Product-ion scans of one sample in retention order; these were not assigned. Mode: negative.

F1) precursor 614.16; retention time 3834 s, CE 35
strong (>30%): 567.96 596.23 595.53 570.87
medium (5-30%): 511.40 557.29 577.51 578.80 516.22 333.16 522.27 519.61 552.84 520.62
weak (<5%): 594.33 568.59

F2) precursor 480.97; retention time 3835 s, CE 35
strong (>30%): 435.64 412.40 442.16 437.23 445.30 456.08 462.10 331.10 444.29 434.69 394.34 281.74 397.63 169.08 436.30 452.86 416.82 413.06 279.34 441.19 337.17
medium (5-30%): 384.93 329.22 220.90 231.20 304.99 465.24 209.96

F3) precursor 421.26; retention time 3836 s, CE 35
strong (>30%): 357.46 375.02 386.09
medium (5-30%): 341.26 384.18 343.34 339.22 403.11 385.13 319.88 356.45 411.92 349.06 195.32 358.40 325.46 271.48 377.35 177.02 293.14 208.96
weak (<5%): 355.36 145.10 227.21 393.17 284.92 219.16 391.38

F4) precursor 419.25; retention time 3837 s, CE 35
strong (>30%): 373.27 355.29
medium (5-30%): 419.10 401.19 375.66 376.61 337.40 332.29
weak (<5%): 402.07 383.53 272.93 346.21 361.84 351.21 329.27 292.91 333.42 334.50 235.06 413.08 385.61 363.04 411.27 403.16 271.08 327.27 287.09 304.88

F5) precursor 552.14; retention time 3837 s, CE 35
strong (>30%): 456.32 221.84
medium (5-30%): 516.32 552.46 219.93 515.70 203.85 454.33 505.88
weak (<5%): 505.18 455.12 297.10 534.40 166.79 169.01 531.71 443.55 327.05 479.96 395.72 471.34 453.19 464.06 470.01 497.61 520.31 451.48 508.03

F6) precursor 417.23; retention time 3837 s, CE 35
strong (>30%): 353.29 371.24 399.39
medium (5-30%): 398.59 381.45 387.58 407.69 335.30 259.22 151.13 320.91 329.29 372.94 236.22 401.24
weak (<5%): 319.33 341.24 303.24 216.77 291.05 379.33 400.18 215.16 354.12 269.05 323.42 315.11 344.27

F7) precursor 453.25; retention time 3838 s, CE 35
strong (>30%): 407.36
medium (5-30%): 435.53 339.38 439.47 223.02 417.30 200.71
weak (<5%): 380.06 362.80 443.97 409.84 434.74 385.15 405.16 436.47 358.21 295.43 216.06 271.05 411.07 367.18 296.12 391.33 255.11 310.79 361.96 306.82

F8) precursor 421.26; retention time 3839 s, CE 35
strong (>30%): 375.06 357.27
medium (5-30%): 385.20 386.10 403.06 376.60 325.31 375.92 345.06 365.21 384.21 377.31 339.26 343.48 141.60 202.08
weak (<5%): 263.11 357.93 257.19 359.25 394.83 230.88 329.51 401.11 281.39 404.15 192.79 273.20

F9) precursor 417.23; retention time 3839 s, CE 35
strong (>30%): 353.32 399.15 371.16 373.29
medium (5-30%): 283.19 382.41 349.13 400.05 335.34 379.41 374.19 170.82 289.53 315.25 311.09 149.27 381.12 277.52 385.03 217.10 284.93 241.12
weak (<5%): 247.32 188.95 388.74 131.09 401.28 266.93

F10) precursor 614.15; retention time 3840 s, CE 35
strong (>30%): 545.68 290.09 596.15 597.24 593.34 595.21 570.19 592.55 484.29 544.79 590.75 568.05 578.28 486.90 437.88
medium (5-30%): 424.19 546.93 573.11 591.48 412.86 570.90

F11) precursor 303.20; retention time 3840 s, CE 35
strong (>30%): 285.24
weak (<5%): 287.29 241.13 257.03 285.86

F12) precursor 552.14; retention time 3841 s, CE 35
strong (>30%): 456.30 221.93 516.38
medium (5-30%): 508.37 514.25 506.69 219.96 533.80 534.76 321.35 453.95 366.10 455.23 203.83 484.17
weak (<5%): 168.92 431.17 462.43 438.06 493.22 505.66 515.34 288.13 537.26 526.64 294.00

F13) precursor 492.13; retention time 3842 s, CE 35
strong (>30%): 456.32 454.24
medium (5-30%): 455.23 445.39 446.34
weak (<5%): 407.05 471.64

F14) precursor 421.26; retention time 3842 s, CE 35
strong (>30%): 357.35 375.22 386.21
medium (5-30%): 385.25 325.48 339.25 403.32 352.97 379.33 377.44 261.30 335.64 229.29 384.21 299.27
weak (<5%): 283.50 401.32 404.38 257.29 293.11 337.28 264.86 343.26 241.09 281.33 328.13 381.30 374.42

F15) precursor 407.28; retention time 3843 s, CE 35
strong (>30%): 310.93 389.20 361.27 343.39
medium (5-30%): 292.99 312.11 390.19 329.40
weak (<5%): 372.06 331.43 335.44 143.69 371.07 294.28 349.20 363.61 195.14 297.50 321.04 200.93

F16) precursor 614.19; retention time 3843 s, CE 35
strong (>30%): 596.23 568.14 570.11 455.38
medium (5-30%): 469.64 578.54 545.96 460.40 571.17 577.87 411.39 585.85 359.06 217.09 468.31 545.11 255.32 321.23 355.54 249.70

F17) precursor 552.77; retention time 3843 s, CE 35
strong (>30%): 456.23 221.88 516.29
medium (5-30%): 203.87 514.24 457.33 477.02 507.03 534.19 454.33 517.18 222.80 220.73 521.11 455.10 367.00 506.06 219.94 535.48
weak (<5%): 168.71 417.34 489.11 515.34 336.46 418.23 396.94 536.87 490.30

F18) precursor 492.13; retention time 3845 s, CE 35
strong (>30%): 456.30 454.20
medium (5-30%): 455.24 445.42 446.42
weak (<5%): 474.08 407.20 458.35 449.49

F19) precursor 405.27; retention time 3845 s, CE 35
strong (>30%): 359.31
medium (5-30%): 341.46 387.21
weak (<5%): 370.18 369.34 309.80 292.99 367.19 279.34 357.81 335.74 305.25 395.28 345.50 309.12 401.31

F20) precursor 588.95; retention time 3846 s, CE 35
strong (>30%): 481.14
medium (5-30%): 331.22 570.74
weak (<5%): 553.07 515.84 169.11 524.90 582.93 543.22 542.18 256.20 445.45 545.63 529.28

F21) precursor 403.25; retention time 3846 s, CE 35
strong (>30%): 357.16 339.19 385.12
medium (5-30%): 275.22 387.42 367.19 353.32 219.41 303.12 247.17 368.21 173.07
weak (<5%): 331.27 289.04 226.79 306.93 365.89 271.36 299.26 311.02 397.22 334.23 395.20 365.06 309.42 292.97 334.85 197.26

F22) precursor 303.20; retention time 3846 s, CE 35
strong (>30%): 285.22
weak (<5%): 287.44 241.23 257.00 259.08 266.99 269.29

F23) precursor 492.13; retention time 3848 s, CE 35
strong (>30%): 456.34 454.30
medium (5-30%): 455.24 445.27
weak (<5%): 473.82 446.25 453.57 448.17 395.62 236.16 406.97

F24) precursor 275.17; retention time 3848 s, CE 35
strong (>30%): 257.15
weak (<5%): 259.24 231.01

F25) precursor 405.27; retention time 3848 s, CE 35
strong (>30%): 359.33
medium (5-30%): 341.39 387.32 370.18
weak (<5%): 367.29 369.17 362.16 331.60 247.06 351.39 336.96 327.36 308.97

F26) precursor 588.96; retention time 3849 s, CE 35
strong (>30%): 481.07
medium (5-30%): 331.03
weak (<5%): 544.05 570.40 492.94 571.56 498.42 542.10 588.68

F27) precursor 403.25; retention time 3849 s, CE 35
strong (>30%): 357.24 339.33 385.26
medium (5-30%): 367.17 275.19 386.04 353.68 374.77 317.50 365.30 359.23 303.40 205.03
weak (<5%): 261.29 184.80 366.19 313.25 241.01 331.61 294.05 285.36 160.95 351.29 399.54 368.07 358.20 393.55 124.85

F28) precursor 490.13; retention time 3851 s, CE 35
strong (>30%): 454.21
medium (5-30%): 443.42
weak (<5%): 452.57 473.06

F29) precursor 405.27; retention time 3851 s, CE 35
strong (>30%): 359.23 341.44
medium (5-30%): 387.16
weak (<5%): 370.31 369.18 386.49 325.03 330.94 361.01 361.85 291.08 271.28 156.88 351.20 335.45 265.06 347.15 307.15

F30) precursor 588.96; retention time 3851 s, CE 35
strong (>30%): 481.16
medium (5-30%): 542.24
weak (<5%): 331.07 545.03 169.13 571.93 531.73 568.95 543.15 498.82 281.11 516.32 296.82 567.90 440.26 544.09 492.16 385.47 561.24 521.19 558.97

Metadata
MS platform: LTQ-FT (Thermo Fisher Scientific)
This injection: blank or medium control
Dataset: LC-MS analysis of parsley
Repository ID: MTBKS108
